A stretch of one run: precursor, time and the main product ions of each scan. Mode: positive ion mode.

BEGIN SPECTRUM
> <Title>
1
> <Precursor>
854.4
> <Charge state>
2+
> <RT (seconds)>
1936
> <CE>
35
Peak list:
	553.3: 20
	558.5: 20
	610.4: 31
	670.5: 40
	679.5: 14
	697.4: 64
	707.5: 13
	721.5: 19
	725.9: 18
	738.7: 17
	741.4: 13
	769.6: 46
	782.6: 51
	789.4: 12
	807.7: 16
	809.4: 20
	810.3: 14
	816.4: 13
	818.3: 14
	820.8: 14
	823.5: 13
	827.6: 15
	831.8: 24
	835.8: 59
	836.7: 100
	837.8: 31
	839.0: 24
	844.7: 18
	901.6: 25
	958.6: 72
	959.7: 15
	1045.6: 56
	1132.7: 99
	1279.8: 19
	1336.8: 16
	1393.7: 13
END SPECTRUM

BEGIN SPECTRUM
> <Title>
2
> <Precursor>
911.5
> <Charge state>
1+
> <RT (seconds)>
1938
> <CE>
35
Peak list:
	481.4: 4
	540.3: 3
	550.3: 9
	568.4: 10
	645.4: 3
	653.5: 6
	663.3: 25
	681.5: 55
	744.4: 4
	752.5: 7
	762.4: 42
	780.5: 100
	875.5: 4
	880.7: 3
	889.0: 3
	889.8: 3
	893.1: 16
	893.7: 65
	902.3: 4
END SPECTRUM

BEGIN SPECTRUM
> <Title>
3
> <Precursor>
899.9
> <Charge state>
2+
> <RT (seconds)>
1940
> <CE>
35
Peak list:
	447.5: 10
	637.4: 8
	676.4: 11
	694.5: 31
	763.5: 25
	764.4: 3
	773.8: 3
	774.4: 7
	777.4: 4
	781.5: 100
	786.4: 3
	792.3: 3
	844.5: 4
	859.7: 4
	860.5: 3
	869.5: 7
	872.9: 6
	873.6: 4
	876.7: 17
	877.7: 5
	881.1: 5
	882.1: 66
	885.9: 5
	887.4: 14
	982.4: 6
	990.5: 3
	1000.5: 51
	1007.7: 14
	1018.4: 26
	1069.4: 5
	1087.5: 13
	1105.5: 10
	1144.6: 5
	1162.5: 4
	1334.6: 5
	1352.5: 9
END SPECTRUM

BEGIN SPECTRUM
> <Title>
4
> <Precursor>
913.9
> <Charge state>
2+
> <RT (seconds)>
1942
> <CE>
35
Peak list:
	447.3: 6
	665.5: 9
	682.4: 5
	683.6: 7
	704.5: 4
	722.5: 30
	764.4: 8
	774.4: 7
	781.7: 9
	782.6: 16
	791.6: 14
	792.6: 4
	800.3: 4
	809.5: 100
	860.3: 5
	869.6: 5
	874.1: 4
	877.5: 4
	881.9: 6
	882.7: 5
	887.3: 26
	890.9: 10
	894.8: 10
	895.9: 66
	896.6: 11
	900.0: 4
	903.9: 5
	982.7: 5
	1000.5: 41
	1018.4: 19
	1035.7: 10
	1069.6: 4
	1087.5: 11
	1105.5: 11
	1362.6: 4
	1397.6: 4
END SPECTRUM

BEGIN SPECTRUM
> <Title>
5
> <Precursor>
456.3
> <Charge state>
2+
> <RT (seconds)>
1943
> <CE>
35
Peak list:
	258.0: 13
	297.1: 4
	311.0: 3
	312.0: 5
	342.2: 6
	358.3: 4
	362.2: 4
	364.5: 4
	367.7: 25
	372.8: 5
	376.2: 4
	376.9: 5
	381.6: 28
	384.8: 4
	390.8: 13
	396.0: 13
	397.0: 4
	409.9: 10
	411.1: 4
	412.2: 7
	413.2: 7
	419.9: 6
	427.7: 5
	428.5: 6
	429.3: 6
	436.0: 7
	437.0: 7
	438.1: 61
	439.3: 9
	440.5: 4
	441.3: 4
	447.0: 17
	456.0: 3
	663.5: 12
	762.5: 100
	780.4: 27
END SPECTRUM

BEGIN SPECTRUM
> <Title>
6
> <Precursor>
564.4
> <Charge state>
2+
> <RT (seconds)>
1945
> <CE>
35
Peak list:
	246.2: 11
	359.3: 8
	371.4: 5
	385.5: 12
	441.9: 9
	450.0: 5
	458.4: 29
	461.9: 12
	470.7: 6
	496.5: 6
	504.1: 4
	505.2: 7
	518.0: 7
	521.3: 9
	528.4: 5
	541.5: 8
	544.1: 9
	545.5: 12
	546.3: 35
	547.3: 7
	554.1: 5
	554.9: 24
	555.8: 32
	556.6: 9
	670.5: 77
	671.5: 22
	769.6: 71
	770.6: 23
	854.7: 11
	865.4: 5
	882.7: 100
	883.6: 42
	953.8: 12
	971.9: 4
	981.7: 76
	982.8: 36
END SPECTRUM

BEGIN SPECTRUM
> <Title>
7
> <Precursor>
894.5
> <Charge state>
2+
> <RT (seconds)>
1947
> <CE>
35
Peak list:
	411.2: 3
	489.5: 4
	522.2: 4
	540.3: 8
	558.4: 3
	602.5: 3
	621.4: 7
	639.3: 16
	655.2: 3
	657.3: 9
	703.5: 4
	750.5: 15
	767.9: 6
	768.5: 35
	786.4: 21
	787.4: 9
	818.5: 6
	875.5: 6
	876.4: 19
	877.6: 4
	970.4: 4
	984.6: 6
	1002.0: 38
	1002.7: 100
	1113.7: 12
	1130.5: 6
	1131.7: 48
	1229.9: 5
	1230.8: 24
	1281.7: 3
	1299.6: 6
	1359.9: 7
	1428.7: 5
	1542.7: 4
	1641.9: 16
	1642.9: 3
END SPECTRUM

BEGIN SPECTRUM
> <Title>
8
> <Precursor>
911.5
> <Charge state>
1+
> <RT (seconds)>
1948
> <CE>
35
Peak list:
	332.2: 2
	481.5: 5
	540.3: 3
	550.4: 11
	568.5: 10
	645.4: 5
	651.4: 3
	653.5: 6
	663.4: 25
	667.4: 3
	681.4: 58
	734.4: 2
	744.6: 4
	752.5: 8
	762.5: 38
	780.5: 100
	782.5: 2
	796.5: 2
	797.6: 5
	865.6: 2
	867.9: 2
	875.6: 6
	878.9: 2
	879.8: 3
	880.9: 4
	882.6: 10
	883.7: 5
	884.8: 3
	888.3: 3
	889.3: 5
	890.3: 2
	892.9: 22
	893.6: 79
	894.9: 3
	896.0: 2
	902.2: 7
END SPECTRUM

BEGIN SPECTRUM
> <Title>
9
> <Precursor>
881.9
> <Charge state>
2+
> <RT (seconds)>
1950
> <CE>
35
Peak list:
	630.6: 10
	631.5: 5
	639.0: 5
	639.6: 8
	648.1: 100
	649.2: 7
	665.5: 38
	666.4: 7
	670.7: 11
	705.5: 12
	741.4: 6
	745.3: 11
	765.6: 5
	768.1: 5
	769.4: 25
	837.5: 6
	848.8: 5
	854.1: 9
	854.8: 91
	859.9: 10
	863.5: 14
	864.4: 35
	865.4: 14
	867.3: 5
	873.1: 6
	1020.8: 5
	1098.7: 39
	1099.7: 18
	1261.8: 5
	1375.7: 8
	1376.8: 6
	1461.9: 5
	1488.8: 11
	1489.8: 13
	1616.8: 10
	1617.9: 8
END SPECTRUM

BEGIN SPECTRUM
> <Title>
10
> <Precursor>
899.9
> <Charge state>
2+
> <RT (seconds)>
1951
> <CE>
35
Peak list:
	447.4: 5
	637.4: 7
	676.5: 9
	694.5: 33
	763.4: 29
	771.6: 5
	774.4: 10
	777.4: 7
	781.5: 100
	792.4: 5
	818.4: 6
	819.9: 5
	858.3: 6
	859.5: 7
	863.8: 5
	868.2: 7
	869.2: 10
	873.2: 8
	876.5: 16
	877.3: 15
	881.2: 34
	881.9: 58
	882.6: 31
	886.0: 5
	887.5: 16
	890.4: 4
	982.6: 5
	1000.5: 55
	1007.6: 10
	1018.4: 22
	1069.5: 5
	1087.5: 15
	1105.5: 8
	1144.4: 6
	1334.4: 5
	1352.7: 6
END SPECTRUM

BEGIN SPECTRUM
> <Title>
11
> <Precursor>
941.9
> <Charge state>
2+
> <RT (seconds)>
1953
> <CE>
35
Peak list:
	643.5: 8
	695.5: 7
	697.8: 7
	713.5: 10
	730.5: 7
	749.6: 22
	771.4: 9
	810.8: 6
	824.7: 9
	828.3: 8
	860.1: 7
	862.0: 6
	877.9: 6
	888.7: 10
	895.4: 14
	904.6: 8
	905.7: 12
	908.4: 7
	910.2: 25
	911.1: 14
	912.2: 8
	913.5: 11
	917.4: 6
	918.4: 8
	919.3: 10
	920.2: 18
	923.5: 100
	924.5: 30
	925.9: 8
	1116.5: 14
	1134.3: 11
	1135.6: 7
	1422.8: 12
	1446.8: 17
	1464.9: 9
	1493.8: 6
END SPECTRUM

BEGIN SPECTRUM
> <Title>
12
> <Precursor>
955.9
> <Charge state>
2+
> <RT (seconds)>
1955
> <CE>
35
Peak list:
	390.3: 4
	447.4: 21
	461.3: 5
	601.4: 5
	633.5: 15
	690.5: 45
	730.4: 12
	752.4: 4
	759.5: 5
	777.5: 100
	797.1: 4
	832.6: 7
	890.5: 34
	938.1: 31
	1003.5: 24
	1021.4: 7
	1098.5: 6
	1116.6: 35
	1134.5: 33
	1163.6: 28
	1185.6: 5
	1203.5: 15
	1221.6: 18
	1260.6: 5
	1278.5: 7
	1292.7: 17
	1393.9: 8
	1432.7: 12
	1446.6: 19
	1450.8: 36
	1464.7: 26
	1503.8: 9
	1521.8: 19
	1592.8: 4
	1635.8: 6
	1736.8: 7
END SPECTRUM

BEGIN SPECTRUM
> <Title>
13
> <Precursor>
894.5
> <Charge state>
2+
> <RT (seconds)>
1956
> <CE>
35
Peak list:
	489.3: 4
	540.2: 8
	558.4: 3
	579.5: 3
	602.4: 3
	621.4: 6
	639.4: 15
	655.5: 3
	657.3: 8
	736.5: 2
	750.3: 17
	768.4: 34
	785.8: 4
	786.4: 19
	787.4: 7
	818.6: 8
	858.5: 3
	872.2: 3
	875.8: 15
	876.6: 13
	970.6: 3
	984.5: 5
	1002.0: 30
	1002.7: 100
	1113.6: 9
	1131.0: 12
	1131.7: 36
	1186.6: 3
	1230.0: 6
	1230.9: 18
	1299.6: 4
	1358.9: 3
	1359.8: 7
	1428.7: 7
	1542.7: 3
	1641.8: 14
END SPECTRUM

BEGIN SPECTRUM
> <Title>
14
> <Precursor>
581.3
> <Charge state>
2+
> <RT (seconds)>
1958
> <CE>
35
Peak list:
	187.1: 6
	204.2: 14
	241.2: 7
	263.2: 7
	286.0: 9
	303.1: 7
	334.1: 7
	390.4: 26
	414.3: 7
	415.3: 10
	449.4: 16
	488.3: 37
	519.4: 23
	521.5: 8
	530.2: 8
	545.1: 7
	552.4: 8
	561.0: 8
	562.5: 26
	563.3: 35
	564.4: 8
	571.4: 16
	572.2: 16
	632.6: 14
	643.4: 10
	747.5: 54
	754.4: 9
	772.4: 19
	826.6: 16
	859.6: 7
	876.5: 100
	897.6: 8
	922.4: 7
	940.4: 21
	958.6: 17
	975.6: 30
END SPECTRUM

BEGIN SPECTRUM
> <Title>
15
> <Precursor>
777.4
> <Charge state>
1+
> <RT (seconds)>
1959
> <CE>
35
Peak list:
	276.3: 10
	373.2: 6
	388.3: 5
	390.2: 9
	412.3: 4
	447.3: 34
	540.3: 5
	550.4: 5
	567.4: 6
	568.4: 8
	585.2: 8
	586.3: 15
	603.5: 8
	615.3: 5
	630.5: 5
	633.4: 40
	642.3: 4
	690.5: 8
	698.6: 10
	713.3: 4
	715.4: 15
	716.5: 8
	724.3: 10
	730.8: 5
	731.6: 4
	732.7: 5
	733.6: 17
	740.9: 8
	741.5: 19
	742.4: 23
	747.6: 11
	759.0: 50
	759.7: 100
	760.5: 87
	763.2: 4
	767.2: 6
END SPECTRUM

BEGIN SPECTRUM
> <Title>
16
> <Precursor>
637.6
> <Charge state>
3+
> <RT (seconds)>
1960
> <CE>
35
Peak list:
	251.2: 25
	332.2: 39
	350.3: 15
	402.1: 7
	463.3: 10
	523.0: 16
	548.8: 7
	549.6: 9
	559.2: 8
	577.3: 20
	579.2: 8
	591.1: 13
	593.2: 8
	601.1: 23
	602.3: 34
	603.3: 16
	604.3: 9
	607.2: 14
	608.2: 8
	609.3: 11
	610.7: 9
	615.1: 18
	617.0: 15
	618.6: 24
	619.4: 100
	620.5: 74
	621.4: 9
	622.0: 11
	622.7: 8
	627.4: 35
	628.5: 23
	693.0: 11
	729.0: 8
	782.7: 7
	797.5: 8
	823.7: 8
END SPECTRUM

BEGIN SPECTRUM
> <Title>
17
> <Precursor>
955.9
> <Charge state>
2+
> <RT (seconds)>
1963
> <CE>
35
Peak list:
	390.2: 5
	447.3: 28
	461.2: 5
	601.2: 5
	633.5: 15
	690.5: 49
	730.4: 12
	759.5: 7
	777.5: 100
	797.1: 5
	832.6: 5
	890.5: 38
	937.9: 25
	938.6: 12
	1003.5: 30
	1021.4: 8
	1098.5: 5
	1116.5: 42
	1134.6: 34
	1163.7: 28
	1203.7: 19
	1221.5: 19
	1260.7: 6
	1278.6: 5
	1292.6: 20
	1393.7: 11
	1432.7: 12
	1446.6: 20
	1450.3: 7
	1451.0: 30
	1464.6: 27
	1503.7: 7
	1521.4: 6
	1522.0: 18
	1635.7: 7
	1736.7: 6
END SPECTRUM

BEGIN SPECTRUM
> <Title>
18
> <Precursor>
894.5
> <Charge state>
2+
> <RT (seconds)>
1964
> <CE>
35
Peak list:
	411.3: 3
	489.4: 3
	522.1: 2
	540.4: 4
	558.4: 3
	579.5: 2
	602.4: 3
	621.3: 4
	637.3: 3
	638.6: 2
	639.4: 11
	657.5: 5
	673.3: 2
	750.3: 13
	768.4: 27
	786.5: 15
	787.6: 6
	804.3: 3
	818.7: 4
	858.5: 3
	875.7: 11
	876.4: 9
	877.2: 2
	970.6: 3
	984.7: 3
	1002.6: 100
	1113.6: 6
	1130.9: 5
	1131.7: 33
	1229.8: 3
	1230.8: 16
	1281.7: 3
	1359.7: 7
	1428.8: 5
	1641.3: 2
	1642.0: 9
END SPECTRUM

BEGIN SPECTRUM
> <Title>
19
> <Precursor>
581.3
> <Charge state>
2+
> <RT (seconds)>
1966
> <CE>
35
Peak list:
	204.2: 12
	241.1: 9
	263.3: 6
	286.0: 10
	303.3: 8
	390.3: 23
	415.3: 9
	449.5: 15
	466.9: 9
	488.4: 41
	519.3: 25
	521.4: 11
	530.2: 6
	535.2: 10
	537.1: 8
	545.2: 9
	551.3: 8
	552.3: 10
	558.4: 6
	561.0: 9
	562.5: 25
	563.3: 42
	564.1: 11
	566.4: 6
	571.7: 25
	572.5: 12
	632.5: 10
	643.3: 8
	747.5: 43
	772.5: 18
	826.7: 10
	827.7: 8
	876.5: 100
	940.5: 16
	958.5: 15
	975.6: 21
END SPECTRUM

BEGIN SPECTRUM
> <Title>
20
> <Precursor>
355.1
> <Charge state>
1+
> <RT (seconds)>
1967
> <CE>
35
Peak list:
	267.0: 100
	284.9: 16
	336.3: 3
	337.1: 9
	339.1: 3
END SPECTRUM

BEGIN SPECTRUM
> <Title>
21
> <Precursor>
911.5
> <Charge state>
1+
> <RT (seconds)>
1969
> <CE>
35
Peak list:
	481.5: 4
	550.4: 7
	568.4: 10
	635.8: 4
	645.5: 2
	653.4: 6
	663.5: 24
	667.6: 3
	681.5: 54
	744.3: 6
	752.6: 7
	762.5: 34
	777.4: 2
	780.6: 100
	847.8: 2
	858.8: 2
	865.9: 2
	872.8: 2
	875.4: 10
	879.7: 5
	880.6: 4
	882.5: 4
	885.3: 2
	887.3: 3
	888.4: 3
	889.2: 2
	889.9: 4
	890.9: 3
	892.4: 12
	893.6: 91
	896.0: 4
	896.9: 3
	902.3: 4
END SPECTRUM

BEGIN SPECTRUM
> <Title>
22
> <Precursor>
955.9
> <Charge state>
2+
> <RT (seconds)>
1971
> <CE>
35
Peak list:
	390.3: 5
	447.3: 21
	633.4: 17
	690.5: 47
	730.3: 11
	748.2: 6
	759.5: 7
	777.5: 100
	823.5: 5
	890.6: 38
	924.5: 5
	929.3: 5
	937.2: 9
	938.0: 26
	938.7: 8
	1003.6: 22
	1021.4: 9
	1098.7: 6
	1116.5: 36
	1134.6: 31
	1163.1: 6
	1163.7: 29
	1203.6: 19
	1221.6: 18
	1260.5: 9
	1278.4: 6
	1292.8: 15
	1393.9: 10
	1432.7: 11
	1446.6: 21
	1450.8: 40
	1464.7: 24
	1503.6: 7
	1521.8: 17
	1635.7: 5
	1736.7: 7
END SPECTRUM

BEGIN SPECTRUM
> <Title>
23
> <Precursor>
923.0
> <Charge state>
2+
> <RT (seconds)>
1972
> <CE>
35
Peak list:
	489.3: 6
	540.1: 6
	546.4: 6
	597.4: 7
	621.4: 6
	639.4: 15
	657.4: 7
	696.4: 16
	714.5: 8
	750.4: 11
	765.6: 9
	768.6: 22
	786.4: 10
	794.4: 6
	805.4: 7
	807.4: 19
	808.3: 6
	815.9: 18
	825.4: 38
	843.4: 14
	886.7: 6
	891.0: 9
	894.6: 9
	900.2: 6
	904.5: 48
	905.5: 22
	1002.6: 100
	1059.6: 95
	1113.7: 9
	1131.7: 55
	1188.8: 48
	1230.8: 32
	1287.7: 20
	1416.7: 23
	1485.6: 8
	1698.8: 27
END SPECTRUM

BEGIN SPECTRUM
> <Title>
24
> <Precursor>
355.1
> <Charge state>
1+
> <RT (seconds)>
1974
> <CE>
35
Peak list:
	255.0: 14
	256.1: 3
	267.0: 100
	269.1: 2
	284.5: 4
	285.1: 14
	336.5: 4
	337.1: 9
	339.1: 4
END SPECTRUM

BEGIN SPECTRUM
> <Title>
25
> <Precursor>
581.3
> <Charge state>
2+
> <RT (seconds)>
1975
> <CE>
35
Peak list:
	204.2: 13
	241.1: 10
	303.2: 11
	390.3: 23
	415.2: 13
	449.6: 16
	467.3: 91
	468.3: 23
	481.3: 16
	482.2: 14
	488.4: 32
	519.4: 25
	521.3: 12
	532.4: 11
	535.2: 13
	536.3: 10
	545.1: 17
	552.3: 14
	553.2: 11
	561.0: 21
	562.5: 63
	563.3: 65
	564.2: 16
	570.6: 15
	571.6: 33
	572.5: 28
	632.4: 12
	643.5: 11
	746.9: 15
	747.5: 38
	772.3: 16
	826.7: 15
	827.6: 11
	876.5: 100
	940.4: 25
	975.6: 30
END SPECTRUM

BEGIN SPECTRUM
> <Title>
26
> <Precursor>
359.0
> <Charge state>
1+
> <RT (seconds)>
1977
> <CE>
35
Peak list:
	129.1: 24
	130.1: 38
	147.1: 100
	185.2: 14
	213.1: 13
	228.2: 3
	246.1: 17
	324.3: 14
	341.3: 3
END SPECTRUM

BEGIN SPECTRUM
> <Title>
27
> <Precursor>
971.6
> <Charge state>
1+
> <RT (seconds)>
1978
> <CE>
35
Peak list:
	359.3: 7
	367.2: 10
	383.1: 5
	395.2: 4
	413.4: 6
	458.4: 11
	481.5: 8
	482.3: 15
	495.6: 5
	496.3: 30
	500.3: 4
	508.2: 4
	512.3: 5
	514.3: 7
	524.1: 5
	526.3: 7
	568.4: 5
	577.4: 4
	585.4: 4
	595.3: 100
	609.2: 7
	613.4: 37
	625.4: 4
	637.4: 5
	658.6: 7
	667.5: 4
	681.5: 8
	694.4: 14
	698.6: 7
	708.4: 57
	712.5: 12
	726.5: 38
	780.5: 4
	807.5: 14
	825.5: 15
	953.6: 5
END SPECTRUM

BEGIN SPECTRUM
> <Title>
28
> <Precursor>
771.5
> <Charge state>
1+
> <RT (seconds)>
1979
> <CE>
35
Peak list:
	300.2: 23
	314.1: 18
	342.1: 7
	359.3: 28
	368.2: 16
	382.3: 8
	385.2: 20
	395.2: 19
	397.3: 10
	399.1: 9
	409.3: 9
	413.1: 87
	423.1: 22
	427.1: 14
	437.2: 13
	441.2: 10
	458.4: 50
	467.3: 22
	480.5: 8
	481.3: 36
	484.2: 19
	494.3: 22
	496.2: 9
	498.3: 38
	508.3: 30
	511.7: 8
	512.4: 77
	526.2: 100
	536.4: 15
	579.8: 9
	580.5: 26
	587.7: 10
	597.4: 20
	607.4: 15
	625.3: 52
	753.6: 7
END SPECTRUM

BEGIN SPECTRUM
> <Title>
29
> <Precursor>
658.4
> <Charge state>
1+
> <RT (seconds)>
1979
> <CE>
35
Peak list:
	201.1: 13
	213.1: 5
	228.2: 4
	229.1: 3
	246.2: 20
	255.1: 5
	267.3: 3
	284.1: 3
	299.7: 8
	300.3: 47
	312.1: 5
	324.0: 4
	350.2: 4
	354.1: 11
	359.3: 19
	367.2: 3
	368.2: 12
	371.3: 4
	383.3: 3
	385.2: 27
	395.2: 14
	399.2: 18
	413.1: 83
	423.1: 15
	439.2: 3
	441.3: 6
	458.4: 100
	466.7: 12
	467.4: 20
	484.3: 32
	494.3: 14
	512.3: 34
	621.3: 8
	622.4: 4
	639.4: 31
	640.5: 15
END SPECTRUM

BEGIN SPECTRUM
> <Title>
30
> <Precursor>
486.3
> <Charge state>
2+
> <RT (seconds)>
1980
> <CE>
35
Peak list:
	173.1: 23
	201.0: 21
	246.1: 6
	269.1: 7
	314.2: 9
	385.2: 4
	386.3: 18
	458.3: 3
	587.4: 10
	613.4: 2
	658.4: 55
	708.4: 3
	726.4: 11
	771.5: 100
	807.6: 3
	825.4: 9
END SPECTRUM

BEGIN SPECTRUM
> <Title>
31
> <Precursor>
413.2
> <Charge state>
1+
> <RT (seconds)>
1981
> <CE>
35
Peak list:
	157.1: 9
	183.1: 21
	184.3: 8
	185.0: 38
	201.1: 15
	203.3: 3
	210.5: 2
	211.2: 6
	213.2: 10
	229.2: 60
	255.2: 2
	266.2: 3
	282.0: 21
	283.1: 2
	284.2: 7
	296.1: 16
	298.5: 5
	299.5: 16
	300.1: 85
	314.2: 22
	324.1: 16
	342.2: 14
	350.1: 5
	367.1: 13
	368.2: 13
	369.1: 2
	384.5: 11
	385.2: 100
	394.5: 6
	395.2: 26
END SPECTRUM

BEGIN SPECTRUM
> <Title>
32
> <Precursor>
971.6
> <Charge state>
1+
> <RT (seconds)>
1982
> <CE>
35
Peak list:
	300.1: 4
	359.4: 6
	367.2: 10
	383.2: 5
	395.2: 4
	413.3: 6
	458.4: 12
	481.6: 8
	482.3: 14
	496.2: 38
	500.1: 4
	514.2: 8
	526.4: 5
	550.2: 6
	568.4: 5
	577.4: 4
	582.4: 4
	585.3: 5
	587.5: 5
	595.3: 100
	609.4: 7
	613.4: 41
	627.3: 4
	637.4: 4
	658.5: 7
	667.4: 5
	681.5: 8
	694.4: 15
	698.3: 8
	708.4: 63
	712.5: 13
	726.4: 43
	780.4: 5
	807.5: 18
	825.5: 17
	953.4: 4
END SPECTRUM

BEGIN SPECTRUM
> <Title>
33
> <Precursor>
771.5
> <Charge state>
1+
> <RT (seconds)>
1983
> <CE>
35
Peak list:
	300.2: 20
	314.2: 13
	342.2: 6
	359.3: 26
	368.2: 14
	382.3: 7
	385.2: 19
	395.2: 17
	397.2: 9
	399.1: 8
	409.2: 10
	413.1: 87
	423.3: 20
	427.3: 10
	437.1: 10
	441.4: 7
	458.4: 51
	463.2: 6
	466.6: 7
	467.3: 18
	481.2: 42
	484.5: 18
	494.2: 20
	496.3: 8
	498.3: 34
	508.3: 30
	512.2: 89
	526.2: 100
	536.2: 19
	554.4: 8
	580.3: 29
	587.5: 14
	597.4: 19
	607.3: 15
	625.3: 46
	753.4: 7
END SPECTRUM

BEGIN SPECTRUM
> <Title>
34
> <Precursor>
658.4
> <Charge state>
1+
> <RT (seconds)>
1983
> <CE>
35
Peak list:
	201.1: 13
	213.0: 5
	228.2: 4
	229.1: 3
	246.2: 19
	255.3: 5
	267.1: 4
	300.1: 59
	312.3: 3
	324.1: 4
	342.3: 3
	350.2: 4
	354.1: 10
	359.2: 18
	368.3: 10
	371.3: 4
	383.2: 4
	385.2: 24
	394.7: 3
	395.4: 8
	399.3: 20
	413.2: 86
	423.3: 13
	439.2: 3
	441.3: 4
	449.2: 2
	458.3: 100
	466.4: 7
	467.4: 32
	484.3: 30
	494.3: 18
	512.3: 35
	621.4: 6
	622.4: 4
	639.3: 24
	640.4: 12
END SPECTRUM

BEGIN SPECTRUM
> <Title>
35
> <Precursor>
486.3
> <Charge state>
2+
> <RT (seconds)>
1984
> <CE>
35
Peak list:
	173.1: 20
	201.0: 22
	246.3: 6
	269.1: 6
	314.1: 8
	385.1: 4
	386.3: 17
	458.5: 4
	587.6: 12
	613.3: 2
	658.6: 53
	708.4: 4
	726.5: 12
	771.6: 100
	807.4: 4
	825.6: 8
END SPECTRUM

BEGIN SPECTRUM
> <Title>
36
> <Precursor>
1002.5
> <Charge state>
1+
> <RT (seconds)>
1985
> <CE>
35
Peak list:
	300.1: 6
	360.3: 11
	383.1: 10
	401.3: 7
	471.4: 9
	489.3: 17
	496.4: 10
	514.3: 11
	540.3: 6
	557.3: 8
	602.4: 7
	607.2: 8
	625.4: 16
	642.8: 9
	643.4: 18
	703.5: 55
	722.4: 10
	739.7: 19
	740.5: 20
	757.5: 28
	803.3: 10
	811.5: 9
	818.5: 15
	820.6: 9
	821.4: 27
	828.5: 19
	838.5: 37
	839.5: 30
	856.5: 100
	874.6: 10
	887.5: 8
	905.5: 6
	966.6: 10
	967.6: 8
	984.6: 83
	985.6: 44
END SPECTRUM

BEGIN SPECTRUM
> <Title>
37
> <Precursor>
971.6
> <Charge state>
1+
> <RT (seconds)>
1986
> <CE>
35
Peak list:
	296.1: 4
	300.2: 5
	359.4: 7
	367.0: 17
	368.2: 5
	385.2: 5
	413.3: 10
	458.4: 16
	481.3: 5
	482.2: 18
	496.2: 39
	500.2: 5
	514.3: 8
	524.2: 10
	526.4: 8
	568.4: 8
	577.6: 5
	585.4: 9
	587.5: 6
	595.3: 100
	609.3: 11
	613.3: 43
	625.3: 5
	627.4: 6
	637.4: 4
	658.5: 7
	667.5: 7
	681.4: 9
	694.4: 15
	698.4: 8
	708.4: 67
	712.4: 14
	726.4: 42
	780.6: 5
	807.5: 15
	825.6: 13
END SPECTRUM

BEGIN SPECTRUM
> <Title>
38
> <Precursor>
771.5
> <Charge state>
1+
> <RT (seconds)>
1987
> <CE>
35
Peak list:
	246.2: 7
	300.2: 20
	314.2: 12
	342.2: 7
	359.3: 28
	368.2: 14
	382.2: 10
	385.1: 18
	395.2: 17
	397.4: 9
	399.1: 8
	409.2: 12
	413.1: 82
	423.1: 24
	425.1: 6
	427.3: 13
	437.2: 12
	441.2: 9
	458.5: 49
	467.3: 17
	480.5: 8
	481.4: 30
	484.4: 16
	494.3: 17
	498.4: 35
	508.3: 28
	512.2: 84
	526.3: 100
	536.2: 15
	554.4: 7
	580.3: 36
	587.6: 15
	597.5: 16
	607.4: 15
	625.5: 45
	753.6: 8
END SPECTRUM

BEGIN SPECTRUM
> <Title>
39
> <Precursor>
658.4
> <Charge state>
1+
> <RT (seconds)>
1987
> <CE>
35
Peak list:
	201.0: 14
	213.1: 6
	228.3: 3
	229.2: 4
	246.2: 20
	255.1: 5
	269.2: 3
	284.2: 3
	299.6: 3
	300.2: 56
	312.3: 5
	324.1: 3
	342.0: 4
	350.2: 5
	354.2: 8
	359.3: 20
	368.2: 13
	371.3: 4
	385.2: 25
	395.2: 14
	399.2: 21
	413.2: 88
	423.1: 15
	439.3: 3
	441.3: 5
	458.4: 100
	466.5: 8
	467.3: 27
	484.4: 32
	494.3: 18
	512.3: 37
	540.2: 4
	621.3: 11
	622.3: 4
	639.3: 43
	640.4: 17
END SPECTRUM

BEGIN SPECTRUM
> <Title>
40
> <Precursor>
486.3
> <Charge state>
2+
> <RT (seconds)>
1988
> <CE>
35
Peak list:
	173.1: 19
	201.1: 20
	246.2: 5
	269.1: 6
	314.1: 7
	385.1: 5
	386.3: 15
	458.5: 3
	477.4: 2
	587.5: 11
	658.5: 53
	708.5: 3
	726.4: 11
	771.6: 100
	807.4: 3
	825.5: 10
END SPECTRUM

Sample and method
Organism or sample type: Homo sapiens
MS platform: Thermo LTQ XL
Preparation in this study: Sweat pooled, frozen, lyophilized; SDS-PAGE in 2 gels (175 ug peptides or 2 ug protein), slices excised, in-gel digested, reversed-phase nanoLC-MS/MS (Easy-Spray PepMap) on LTQ XL.
Fraction: gel slice P
Method: gel loaded with 2ug_Protein
Treatment: exercise on treadmill
Material: sweat
Dataset: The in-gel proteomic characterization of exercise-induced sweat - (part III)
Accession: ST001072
